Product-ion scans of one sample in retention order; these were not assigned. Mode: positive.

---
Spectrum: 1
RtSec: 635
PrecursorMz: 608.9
mz_array: [201.0, 227.0, 336.9, 271.0, 266.0, 317.0, 135.0, 423.3, 393.2, 450.9, 133.0, 198.0, 91.0, 242.9, 253.1, 433.2, 403.9, 284.3, 608.6, 192.0, 202.0, 606.4, 423.9, 574.8, 272.0, 446.9, 401.9, 473.9]
intensity_array: [1000, 319, 226, 183, 156, 150, 146, 138, 136, 134, 128, 124, 118, 118, 118, 118, 110, 106, 106, 104, 102, 102, 98, 98, 94, 94, 91, 91]

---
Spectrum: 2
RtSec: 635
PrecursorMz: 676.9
mz_array: [336.9, 271.0, 404.9, 227.0, 266.0, 240.0, 474.9, 200.9, 294.9, 673.4, 130.0, 480.6, 518.8, 650.9, 151.2, 572.9, 191.0, 337.9, 478.9, 526.8, 268.9, 405.0, 407.0, 407.2, 659.2, 255.9, 540.9, 430.9]
intensity_array: [1000, 541, 514, 412, 398, 184, 179, 168, 157, 154, 151, 146, 146, 146, 143, 143, 137, 132, 132, 126, 124, 124, 124, 124, 124, 121, 121, 118]

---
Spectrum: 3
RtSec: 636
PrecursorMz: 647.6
mz_array: [647.6, 645.5, 242.9, 240.0, 247.1, 227.0, 647.8, 333.1, 368.4, 151.1, 159.0, 586.5, 228.0, 476.9, 282.3, 370.9, 331.2, 369.4, 647.5, 608.4, 353.1, 229.0, 330.9, 339.0, 463.2, 509.2, 123.0, 532.5]
intensity_array: [1000, 305, 291, 270, 259, 241, 241, 227, 227, 223, 223, 220, 216, 206, 199, 188, 184, 184, 181, 177, 174, 170, 170, 170, 170, 170, 167, 167]

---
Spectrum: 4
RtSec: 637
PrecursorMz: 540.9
mz_array: [201.0, 135.0, 537.6, 130.0, 159.0, 227.0, 198.0, 540.9, 123.0, 270.0, 538.6, 136.0, 243.9, 203.1, 263.1, 230.9, 255.3, 275.2, 186.1, 133.0, 298.9, 489.9, 301.1, 464.6, 268.0, 407.2, 480.8, 203.8]
intensity_array: [1000, 876, 664, 541, 387, 340, 298, 268, 264, 264, 260, 251, 251, 247, 247, 226, 217, 204, 196, 192, 192, 192, 187, 187, 183, 183, 183, 179]

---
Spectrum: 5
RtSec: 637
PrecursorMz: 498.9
mz_array: [159.0, 227.0, 91.0, 191.0, 455.3, 121.1, 224.9, 218.1, 172.1, 253.1, 160.0, 365.2, 239.1, 499.3, 437.2, 496.3, 374.0, 174.1, 402.8, 226.5, 227.2, 228.0, 228.1, 452.9, 456.3]
intensity_array: [1000, 562, 184, 101, 101, 93, 89, 83, 78, 77, 76, 74, 70, 68, 65, 64, 61, 56, 52, 50, 47, 47, 47, 41, 40]

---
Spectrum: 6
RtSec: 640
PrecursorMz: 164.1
mz_array: [135.1, 134.1, 149.1, 120.1, 148.1, 164.1, 122.1, 136.1, 92.1, 94.1, 110.1, 120.2, 121.1, 123.1, 137.0, 107.1, 138.1, 147.1, 115.0, 121.6, 150.1, 93.1, 121.5]
intensity_array: [1000, 746, 384, 377, 235, 188, 158, 114, 90, 88, 84, 78, 78, 76, 74, 73, 68, 66, 64, 56, 53, 50, 47]

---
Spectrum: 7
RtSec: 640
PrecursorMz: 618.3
mz_array: [521.2, 523.2, 333.1, 522.2, 227.0, 524.2, 315.1, 577.3, 335.1, 401.2, 525.2, 163.1, 529.4, 313.0, 216.9, 416.9, 453.9, 337.1, 159.0, 616.1, 317.1, 308.9, 334.1, 519.9, 316.1, 265.1, 615.5, 579.3]
intensity_array: [1000, 320, 291, 269, 156, 133, 123, 96, 82, 82, 74, 69, 68, 66, 64, 63, 57, 56, 54, 54, 53, 52, 52, 50, 49, 47, 47, 46]

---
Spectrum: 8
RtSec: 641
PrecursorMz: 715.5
mz_array: [647.6, 648.6, 649.6, 227.0, 330.9, 362.9, 256.1, 403.3, 430.9, 242.9, 399.9, 669.5, 336.9, 179.1, 698.7, 240.0, 135.0, 447.9, 401.3, 421.3, 241.0, 352.9, 410.3, 376.9, 398.9, 460.3, 534.9, 647.7]
intensity_array: [1000, 457, 385, 190, 155, 137, 127, 117, 107, 105, 98, 98, 97, 95, 95, 93, 92, 90, 88, 87, 85, 85, 85, 83, 82, 82, 82, 82]

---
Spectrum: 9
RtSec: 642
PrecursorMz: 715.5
mz_array: [647.6, 648.6, 227.0, 649.6, 362.9, 308.9, 201.0, 229.0, 438.2, 380.0, 329.3, 235.1, 291.0, 310.0, 375.9, 466.9, 558.8, 649.8, 122.1, 358.2, 379.9, 404.3, 645.1, 535.8, 649.7, 267.0, 330.3, 514.9]
intensity_array: [1000, 594, 197, 190, 148, 111, 107, 84, 83, 76, 74, 72, 71, 71, 71, 71, 71, 71, 70, 70, 70, 70, 70, 68, 68, 67, 66, 66]

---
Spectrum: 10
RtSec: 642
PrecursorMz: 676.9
mz_array: [201.0, 336.9, 227.0, 271.0, 525.4, 334.0, 267.0, 406.9, 265.2, 339.0, 471.9, 644.9, 599.5, 266.0, 269.0, 405.1, 122.1, 268.4, 330.9, 216.9, 404.9, 159.0, 362.9, 418.2, 130.0, 337.9, 475.3, 576.4]
intensity_array: [1000, 845, 556, 411, 314, 309, 300, 280, 271, 271, 261, 261, 251, 246, 246, 246, 242, 232, 232, 227, 227, 217, 213, 213, 208, 208, 203, 203]

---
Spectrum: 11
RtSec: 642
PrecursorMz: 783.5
mz_array: [647.6, 648.6, 159.0, 227.0, 649.6, 447.9, 271.0, 780.5, 609.9, 780.4, 122.1, 150.1, 667.4, 200.9, 362.9, 781.6, 393.3, 697.3, 572.9, 723.5, 299.1, 649.8, 441.0, 514.9, 538.9, 686.8, 651.6, 363.9]
intensity_array: [1000, 791, 491, 468, 223, 189, 186, 157, 148, 146, 143, 141, 139, 136, 136, 134, 132, 132, 130, 130, 127, 127, 125, 120, 120, 118, 116, 111]

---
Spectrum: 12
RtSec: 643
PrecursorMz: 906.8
mz_array: [430.9, 362.9, 227.0, 566.9, 634.9, 498.9, 647.6, 431.9, 546.9, 635.9, 242.9, 769.5, 271.0, 176.1, 499.9, 501.0, 639.2, 647.8, 647.6, 294.9, 635.9, 781.6, 569.3, 800.8, 804.8, 848.0, 570.9, 216.9]
intensity_array: [1000, 531, 497, 459, 427, 410, 352, 262, 245, 234, 224, 221, 193, 190, 186, 176, 172, 162, 159, 155, 152, 152, 145, 145, 145, 145, 141, 138]

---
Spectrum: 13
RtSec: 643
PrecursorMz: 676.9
mz_array: [201.0, 227.0, 266.0, 336.9, 159.0, 241.0, 184.1, 271.0, 464.0, 133.0, 410.9, 268.9, 480.8, 556.8, 339.0, 240.0, 432.9, 135.0, 198.0, 172.1, 270.0, 217.1, 640.4, 506.3, 675.2, 423.2, 337.9, 400.3]
intensity_array: [1000, 565, 475, 299, 256, 249, 219, 219, 209, 203, 196, 193, 193, 193, 189, 176, 176, 173, 166, 163, 163, 153, 136, 126, 126, 123, 113, 106]

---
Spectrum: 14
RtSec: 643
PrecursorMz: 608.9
mz_array: [201.0, 336.9, 135.0, 227.0, 271.0, 269.0, 287.1, 240.9, 379.0, 283.3, 198.0, 284.3, 289.9, 576.9, 605.4, 150.1, 509.3, 594.3, 451.9, 161.0, 574.9, 471.2, 548.8, 203.0, 426.9, 576.4, 608.6, 514.3]
intensity_array: [1000, 491, 240, 234, 183, 169, 160, 154, 154, 151, 149, 146, 140, 140, 140, 137, 131, 131, 129, 126, 126, 123, 123, 117, 114, 114, 114, 111]

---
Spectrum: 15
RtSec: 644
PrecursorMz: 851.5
mz_array: [227.0, 159.0, 647.6, 310.9, 223.1, 576.9, 682.7, 228.0, 783.6, 648.6, 627.8, 602.9, 583.9, 434.9, 598.9, 534.9, 670.8, 378.9, 326.0, 653.0, 582.9, 692.8, 466.9, 592.4, 851.6, 362.9, 612.3, 791.6]
intensity_array: [1000, 404, 377, 268, 203, 179, 179, 176, 176, 173, 165, 157, 154, 149, 149, 146, 144, 141, 138, 138, 135, 135, 133, 133, 133, 130, 130, 130]

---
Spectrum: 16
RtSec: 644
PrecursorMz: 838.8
mz_array: [430.9, 362.9, 498.9, 227.0, 363.9, 159.0, 294.9, 566.9, 431.9, 269.0, 502.0, 514.9, 364.9, 551.9, 432.9, 665.7, 222.0, 417.9, 743.8, 187.0, 382.3, 161.2, 472.9, 836.7, 148.9, 667.4, 433.0, 659.5]
intensity_array: [1000, 576, 380, 304, 250, 247, 197, 169, 159, 131, 127, 127, 125, 125, 121, 121, 109, 101, 101, 95, 93, 89, 87, 87, 83, 83, 78, 78]

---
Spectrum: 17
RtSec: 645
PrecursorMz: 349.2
mz_array: [349.2, 232.1, 259.1, 347.2, 123.1, 340.7, 251.2, 347.3, 347.2, 348.9, 332.1, 216.0]
intensity_array: [1000, 224, 220, 220, 203, 137, 133, 133, 112, 75, 71, 29]

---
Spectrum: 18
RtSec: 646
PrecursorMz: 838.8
mz_array: [227.0, 430.9, 362.9, 498.9, 566.9, 431.9, 294.9, 301.2, 469.9, 266.0, 228.0, 468.3, 654.8, 609.8, 437.2, 130.0, 216.9, 364.9, 405.9, 439.1, 125.0, 159.0, 500.9, 647.6, 161.2, 473.9, 571.9, 229.4]
intensity_array: [1000, 660, 375, 172, 157, 117, 108, 94, 94, 88, 87, 87, 85, 84, 82, 81, 81, 81, 81, 81, 75, 75, 75, 75, 72, 69, 69, 67]

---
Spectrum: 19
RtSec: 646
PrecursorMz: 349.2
mz_array: [349.2, 347.3, 291.2]
intensity_array: [1000, 281, 202]

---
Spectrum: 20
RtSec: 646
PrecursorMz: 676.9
mz_array: [336.9, 201.0, 266.0, 135.0, 227.0, 271.0, 184.1, 674.7, 294.9, 146.0, 150.1, 675.1, 625.9, 198.0, 379.9, 339.0, 270.0, 498.9, 610.4, 534.8, 524.8, 674.5, 395.3, 510.6, 404.2, 404.9, 437.2, 321.0]
intensity_array: [1000, 859, 761, 543, 516, 500, 391, 386, 359, 348, 332, 326, 321, 310, 310, 304, 299, 299, 299, 288, 283, 283, 277, 272, 266, 261, 261, 250]

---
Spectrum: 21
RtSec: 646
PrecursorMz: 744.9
mz_array: [266.0, 201.0, 336.9, 226.9, 271.0, 362.9, 612.9, 466.6, 321.9, 541.0, 619.8, 446.9, 269.0, 211.1, 337.1, 590.3, 339.0, 640.8, 219.1, 502.9, 588.8, 241.2, 362.9, 404.9, 499.3, 679.6, 708.8, 184.1]
intensity_array: [1000, 751, 510, 397, 339, 296, 296, 261, 249, 249, 245, 241, 234, 222, 222, 222, 218, 214, 210, 206, 206, 202, 202, 191, 191, 191, 191, 187]

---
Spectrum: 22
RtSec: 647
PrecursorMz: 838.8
mz_array: [430.9, 227.0, 362.9, 498.9, 431.9, 294.9, 363.9, 159.0, 285.1, 173.0, 369.2, 634.9, 208.0, 321.1, 647.6, 433.0, 696.8, 293.7, 523.8, 173.1, 566.9, 599.9, 644.8, 216.9, 590.8, 800.7, 241.7, 489.9]
intensity_array: [1000, 882, 705, 351, 231, 181, 149, 118, 114, 110, 110, 110, 104, 104, 103, 101, 99, 97, 97, 95, 95, 91, 88, 86, 86, 82, 80, 80]

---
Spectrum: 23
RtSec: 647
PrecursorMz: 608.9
mz_array: [201.0, 227.0, 176.0, 271.0, 266.0, 159.0, 249.3, 266.0, 135.0, 267.0, 198.0, 336.9, 540.9, 352.3, 339.0, 597.5, 199.1, 565.6, 281.0, 284.3, 488.9, 142.0, 293.2, 359.2, 606.5, 189.5, 434.9, 546.8]
intensity_array: [1000, 200, 154, 145, 135, 130, 128, 122, 120, 114, 109, 109, 107, 103, 101, 101, 95, 93, 91, 91, 88, 86, 86, 82, 82, 80, 80, 80]

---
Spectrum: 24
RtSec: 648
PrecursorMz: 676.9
mz_array: [201.0, 226.9, 336.9, 159.0, 266.0, 184.1, 366.9, 240.0, 405.9, 466.9, 294.9, 406.9, 475.3, 271.0, 230.9, 362.9, 111.0, 198.0, 338.0, 362.9, 676.5, 51.8, 675.4, 536.6, 650.8, 227.9, 413.2, 269.0]
intensity_array: [1000, 731, 721, 488, 463, 453, 373, 328, 293, 293, 289, 279, 279, 269, 264, 264, 259, 249, 249, 249, 244, 234, 234, 229, 229, 224, 224, 219]

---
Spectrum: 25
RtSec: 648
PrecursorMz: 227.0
mz_array: [195.1, 128.1, 167.1, 134.1, 210.1, 209.1, 227.1, 197.1, 198.1, 166.1, 127.0, 211.1, 225.1, 184.1, 182.1, 168.1]
intensity_array: [1000, 605, 523, 514, 504, 495, 495, 431, 422, 413, 385, 367, 367, 321, 275, 174]

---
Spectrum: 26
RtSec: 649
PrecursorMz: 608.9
mz_array: [201.0, 227.0, 159.0, 271.0, 404.9, 540.4, 130.0, 229.0, 412.9, 608.6, 136.0, 91.0, 163.1, 507.8, 584.7, 281.1, 265.1, 95.1, 337.0, 387.1, 197.1, 576.4, 281.9, 476.3, 282.3, 243.9, 297.0, 198.0]
intensity_array: [1000, 456, 297, 283, 225, 217, 184, 170, 168, 168, 159, 151, 151, 151, 151, 143, 140, 137, 137, 137, 135, 132, 129, 129, 126, 124, 124, 121]

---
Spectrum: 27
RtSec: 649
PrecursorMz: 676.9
mz_array: [336.9, 404.9, 472.9, 227.0, 130.0, 263.2, 469.9, 150.1, 393.2, 672.9, 495.6, 334.9, 362.9, 266.0, 272.0, 200.9, 227.0, 159.0, 401.9, 470.0, 473.9, 560.8, 568.8, 571.5, 198.0, 446.9, 675.3, 337.1]
intensity_array: [1000, 397, 397, 393, 253, 193, 193, 183, 180, 180, 177, 173, 173, 170, 170, 167, 163, 160, 157, 153, 150, 150, 147, 147, 140, 140, 140, 137]

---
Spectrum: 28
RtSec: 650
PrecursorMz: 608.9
mz_array: [201.0, 159.0, 271.0, 266.0, 227.0, 402.2, 373.2, 337.1, 270.0, 311.3, 336.9, 346.1, 270.0, 269.1, 174.9, 546.6, 300.3, 455.3, 129.1, 268.9, 267.2, 550.5, 242.9, 355.1, 514.9, 232.9, 284.3, 605.4]
intensity_array: [1000, 314, 303, 256, 207, 187, 149, 145, 143, 140, 140, 136, 131, 129, 127, 125, 122, 122, 118, 116, 109, 109, 107, 102, 102, 98, 98, 98]

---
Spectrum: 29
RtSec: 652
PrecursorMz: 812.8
mz_array: [150.1, 159.0, 227.0, 540.9, 135.1, 472.9, 608.9, 401.9, 537.9, 559.5, 475.0, 401.9, 712.3, 184.1, 431.9, 609.9, 648.3, 638.9, 404.9, 810.5, 698.8, 605.9, 809.9, 228.0, 647.6, 704.8, 334.0, 438.2]
intensity_array: [1000, 295, 231, 229, 194, 194, 165, 163, 147, 138, 134, 118, 118, 116, 112, 112, 112, 110, 105, 101, 99, 97, 97, 95, 95, 95, 93, 91]

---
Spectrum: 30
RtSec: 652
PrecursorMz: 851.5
mz_array: [227.0, 159.0, 446.9, 721.5, 582.9, 362.9, 725.8, 780.6, 405.3, 294.9, 514.9, 502.0, 597.3, 851.6, 375.1, 540.1, 310.1, 227.0, 631.8, 770.8, 310.9, 228.1, 649.6, 732.3, 189.1, 443.9, 512.9, 798.8]
intensity_array: [1000, 661, 346, 312, 305, 254, 247, 230, 217, 214, 203, 193, 193, 193, 186, 183, 180, 176, 176, 176, 173, 169, 169, 169, 166, 166, 166, 166]

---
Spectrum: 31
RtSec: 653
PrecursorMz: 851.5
mz_array: [227.0, 159.0, 647.5, 647.6, 534.9, 782.6, 336.9, 362.9, 430.9, 266.0, 447.9, 453.8, 793.7, 310.9, 582.9, 494.6, 511.9, 849.6, 849.7, 404.9, 195.0, 150.1, 372.2, 389.2, 582.8, 648.5, 737.8, 401.9]
intensity_array: [1000, 641, 325, 316, 298, 289, 283, 283, 280, 264, 258, 210, 201, 188, 188, 182, 182, 176, 176, 173, 170, 158, 155, 149, 149, 146, 146, 143]

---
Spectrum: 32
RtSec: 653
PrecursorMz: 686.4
mz_array: [227.0, 686.4, 485.9, 242.9, 266.0, 201.0, 379.9, 416.9, 603.5, 265.0, 684.4, 595.8, 553.4, 678.8, 620.5, 674.9, 536.4, 130.0, 416.2, 503.0, 656.5, 150.1, 433.8, 684.6, 135.0, 229.0, 413.9, 617.1]
intensity_array: [1000, 885, 394, 370, 370, 333, 327, 321, 321, 315, 315, 303, 297, 297, 291, 285, 279, 273, 273, 273, 273, 267, 267, 267, 261, 261, 261, 261]

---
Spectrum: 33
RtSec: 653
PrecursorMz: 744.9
mz_array: [336.9, 227.0, 266.0, 404.9, 198.0, 271.0, 337.9, 744.8, 251.1, 582.9, 401.9, 362.9, 405.9, 228.0, 283.3, 403.0, 407.0, 628.6, 546.4, 272.0, 497.8, 506.3, 134.0, 201.0, 515.9, 334.0, 604.5, 135.0]
intensity_array: [1000, 783, 622, 596, 530, 509, 383, 356, 326, 304, 274, 257, 257, 248, 248, 244, 239, 239, 230, 226, 226, 222, 217, 213, 213, 204, 204, 191]

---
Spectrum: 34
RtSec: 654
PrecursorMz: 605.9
mz_array: [201.0, 227.0, 266.0, 198.0, 268.0, 431.9, 301.2, 403.0, 150.1, 159.0, 216.9, 228.0, 427.3, 336.9, 109.1, 267.0, 266.3, 283.3, 514.9, 466.8, 468.9, 475.3, 329.3, 351.2, 411.3, 556.8, 603.5, 605.5]
intensity_array: [1000, 581, 413, 221, 211, 201, 195, 188, 182, 182, 178, 178, 178, 175, 172, 172, 168, 168, 168, 165, 165, 162, 158, 145, 145, 145, 145, 145]

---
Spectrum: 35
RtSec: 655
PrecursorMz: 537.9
mz_array: [130.0, 201.0, 159.0, 227.0, 335.2, 179.0, 536.3, 282.3, 312.9, 212.2, 149.0, 133.0, 182.0, 198.0, 467.2, 473.2, 217.5, 146.1, 264.2, 199.0, 334.9, 299.9, 301.9, 535.3, 266.0, 334.1, 254.3, 270.3]
intensity_array: [1000, 633, 566, 454, 362, 337, 326, 322, 322, 311, 301, 286, 281, 281, 275, 260, 240, 235, 235, 230, 230, 224, 224, 219, 214, 214, 209, 209]

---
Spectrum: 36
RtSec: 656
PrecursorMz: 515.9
mz_array: [159.0, 227.0, 176.1, 195.0, 198.0, 174.9, 201.0, 469.4, 160.0, 249.2, 381.3, 488.9, 451.1, 240.9, 335.0, 157.1, 383.2, 373.2, 348.9, 361.2, 401.1, 244.0, 334.8, 176.0, 137.5, 512.5]
intensity_array: [1000, 817, 611, 458, 450, 435, 366, 366, 359, 359, 351, 351, 336, 321, 321, 305, 305, 260, 244, 244, 237, 221, 221, 198, 176, 168]

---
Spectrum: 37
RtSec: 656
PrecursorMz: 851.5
mz_array: [227.0, 159.0, 430.9, 446.9, 647.6, 536.9, 339.0, 297.0, 651.8, 488.9, 266.0, 201.0, 352.9, 466.9, 731.0, 556.8, 516.0, 648.6, 692.8, 775.9, 785.8, 242.9, 218.9, 362.9, 271.0, 457.0, 150.1, 378.9]
intensity_array: [1000, 448, 245, 208, 189, 158, 156, 146, 144, 139, 132, 127, 127, 127, 127, 125, 123, 123, 123, 123, 123, 120, 116, 113, 111, 111, 109, 109]

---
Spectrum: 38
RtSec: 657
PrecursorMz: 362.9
mz_array: [159.0, 363.2, 91.0, 227.0, 162.1, 97.1, 361.2, 92.0, 277.1, 239.1, 227.9, 230.1, 232.1, 242.1, 308.3, 307.1, 225.1, 362.6]
intensity_array: [1000, 956, 750, 735, 478, 426, 426, 404, 375, 346, 331, 331, 324, 265, 257, 250, 243, 198]

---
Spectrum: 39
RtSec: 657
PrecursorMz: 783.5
mz_array: [647.6, 227.0, 648.6, 159.0, 375.9, 378.9, 266.0, 135.0, 613.4, 780.5, 354.2, 271.0, 184.1, 603.8, 221.1, 242.9, 494.6, 243.9, 192.1, 556.8, 719.5, 334.0, 147.0, 509.2, 157.1, 362.9, 373.0, 430.9]
intensity_array: [1000, 302, 267, 236, 226, 226, 171, 157, 157, 157, 152, 148, 143, 141, 136, 136, 133, 129, 126, 126, 124, 121, 119, 119, 117, 117, 117, 114]

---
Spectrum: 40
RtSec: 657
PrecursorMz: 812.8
mz_array: [150.1, 401.9, 608.9, 226.9, 647.6, 498.9, 469.9, 540.9, 610.9, 634.9, 266.0, 744.3, 678.9, 724.8, 362.9, 151.1, 736.0, 610.9, 514.9, 717.8, 404.9, 409.2, 665.8, 472.9, 336.9, 507.9, 333.9, 405.9]
intensity_array: [1000, 544, 306, 303, 278, 252, 241, 213, 213, 213, 195, 190, 184, 184, 176, 173, 173, 170, 167, 164, 150, 150, 150, 145, 142, 142, 139, 139]

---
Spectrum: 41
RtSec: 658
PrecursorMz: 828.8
mz_array: [227.0, 311.0, 430.9, 488.9, 421.9, 502.8, 420.9, 103.0, 362.9, 488.9, 352.9, 165.2, 431.9, 583.6, 164.1, 691.6, 570.9, 669.4, 706.9, 422.9, 422.9, 201.0, 159.0, 205.0, 498.9, 703.6, 312.0, 355.0]
intensity_array: [1000, 505, 490, 429, 424, 348, 333, 313, 298, 298, 293, 288, 273, 273, 268, 268, 263, 263, 258, 252, 252, 247, 242, 237, 232, 232, 227, 227]

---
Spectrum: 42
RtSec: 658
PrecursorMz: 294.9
mz_array: [159.0, 91.0, 262.2, 253.1, 277.2, 211.1, 253.4, 127.9]
intensity_array: [1000, 509, 455, 411, 393, 322, 116, 54]

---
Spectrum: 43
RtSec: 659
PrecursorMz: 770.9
mz_array: [227.0, 362.9, 430.9, 294.9, 159.0, 596.8, 506.9, 770.9, 266.2, 151.1, 524.8, 184.1, 164.0, 702.8, 590.0, 590.8, 498.9, 341.4, 366.0, 548.8, 490.9, 504.8, 652.3, 363.0, 594.3, 634.5, 363.4, 704.4]
intensity_array: [1000, 630, 318, 271, 237, 111, 100, 100, 96, 88, 85, 82, 76, 75, 73, 73, 72, 70, 70, 70, 68, 68, 68, 67, 67, 67, 65, 65]

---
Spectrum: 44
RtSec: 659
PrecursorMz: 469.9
mz_array: [130.0, 426.5, 201.0, 347.2, 226.9, 393.9, 263.2, 197.1, 198.0, 200.2, 150.1, 199.0, 402.1, 223.1, 391.8, 335.1, 424.5, 430.4, 233.1, 123.0, 291.1, 467.5, 259.0, 97.7, 134.1, 371.2, 424.4, 97.0]
intensity_array: [1000, 591, 565, 520, 396, 390, 383, 364, 338, 318, 312, 299, 299, 273, 273, 247, 247, 247, 240, 227, 221, 221, 214, 130, 110, 110, 91, 84]

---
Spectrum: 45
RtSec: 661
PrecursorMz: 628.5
mz_array: [560.5, 561.5, 227.0, 562.5, 216.9, 119.0, 562.5, 271.0, 367.9, 273.2, 353.9, 354.9, 494.6, 399.3, 201.0, 600.5, 273.1, 176.1, 218.9, 452.8, 561.9, 217.1, 401.0, 626.3, 628.6, 137.1, 210.1, 285.0]
intensity_array: [1000, 389, 187, 133, 122, 109, 106, 97, 95, 89, 89, 89, 86, 84, 83, 83, 81, 79, 79, 78, 78, 75, 75, 75, 71, 70, 70, 70]

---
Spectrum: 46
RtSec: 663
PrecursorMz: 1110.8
mz_array: [227.0, 899.8, 459.3, 858.8, 294.9, 965.7, 971.7, 838.9, 635.9, 702.9, 864.8, 266.0, 1024.2, 770.8, 839.9, 253.1, 962.7, 974.7, 495.6, 770.9, 841.9, 951.8, 430.9, 576.5, 838.9, 986.7, 481.0, 702.9]
intensity_array: [1000, 440, 428, 423, 387, 345, 345, 327, 298, 298, 298, 292, 292, 280, 280, 274, 274, 274, 268, 268, 262, 262, 244, 238, 238, 238, 232, 232]

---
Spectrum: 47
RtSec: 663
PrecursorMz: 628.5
mz_array: [560.5, 562.5, 227.0, 561.5, 218.9, 490.8, 330.9, 229.0, 135.0, 159.0, 576.3, 408.9, 209.9, 361.3, 201.0, 434.9, 266.0, 615.7, 493.4, 198.0, 240.9, 297.0, 357.1, 556.9, 563.3, 530.8, 354.9, 287.1]
intensity_array: [1000, 681, 669, 558, 491, 479, 472, 429, 423, 399, 356, 344, 307, 307, 301, 301, 294, 294, 276, 270, 270, 270, 264, 264, 264, 258, 251, 245]

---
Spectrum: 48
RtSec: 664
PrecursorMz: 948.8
mz_array: [227.0, 472.9, 608.9, 537.9, 407.0, 610.9, 810.8, 404.9, 848.3, 339.0, 944.3, 746.9, 826.8, 948.9, 474.4, 362.9, 608.9, 721.8, 321.0, 175.9, 431.9, 285.0, 868.7, 432.9, 404.9, 875.2, 435.2, 841.8]
intensity_array: [1000, 527, 405, 361, 356, 327, 317, 307, 307, 293, 288, 283, 283, 283, 278, 273, 259, 259, 254, 249, 249, 244, 244, 239, 229, 229, 215, 215]

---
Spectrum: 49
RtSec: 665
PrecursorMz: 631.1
mz_array: [227.0, 159.0, 631.1, 562.5, 135.0, 560.5, 458.8, 357.1, 425.2, 434.2, 598.9, 201.9, 255.1, 228.0, 515.5, 628.6, 556.9, 404.1, 531.5, 629.5, 342.3, 357.1, 420.9, 397.2, 408.5, 447.9, 257.0, 430.9]
intensity_array: [1000, 323, 174, 122, 121, 119, 113, 106, 106, 104, 104, 97, 97, 93, 93, 93, 91, 90, 84, 84, 80, 80, 80, 79, 79, 79, 77, 77]

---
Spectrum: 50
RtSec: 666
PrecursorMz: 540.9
mz_array: [201.0, 159.0, 198.0, 130.0, 264.3, 135.0, 466.3, 540.8, 254.3, 227.0, 283.3, 134.0, 162.9, 271.0, 265.3, 123.1, 539.3, 187.0, 330.9, 199.0, 252.3, 270.1, 255.3, 539.3, 91.0, 482.5, 282.3, 325.1]
intensity_array: [1000, 221, 199, 195, 181, 159, 145, 143, 135, 133, 131, 127, 122, 122, 114, 112, 112, 108, 108, 106, 106, 102, 98, 94, 88, 84, 80, 78]

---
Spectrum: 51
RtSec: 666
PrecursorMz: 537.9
mz_array: [201.0, 198.0, 130.0, 226.9, 264.3, 133.0, 353.3, 255.3, 492.6, 238.2, 299.9, 370.9, 437.2, 520.6, 159.0, 282.3, 341.9, 443.1, 536.3, 336.9, 490.5, 430.8, 252.3, 266.0, 269.0, 298.9, 466.9, 267.0]
intensity_array: [1000, 560, 414, 414, 398, 380, 290, 244, 233, 226, 218, 214, 214, 207, 192, 184, 184, 184, 180, 177, 177, 173, 169, 169, 169, 165, 165, 162]

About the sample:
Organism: Homo sapiens
Instrument: maXis
Preparation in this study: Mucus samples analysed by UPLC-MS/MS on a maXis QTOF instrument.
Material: sinus mucus
Dataset: CF sinusitis samples
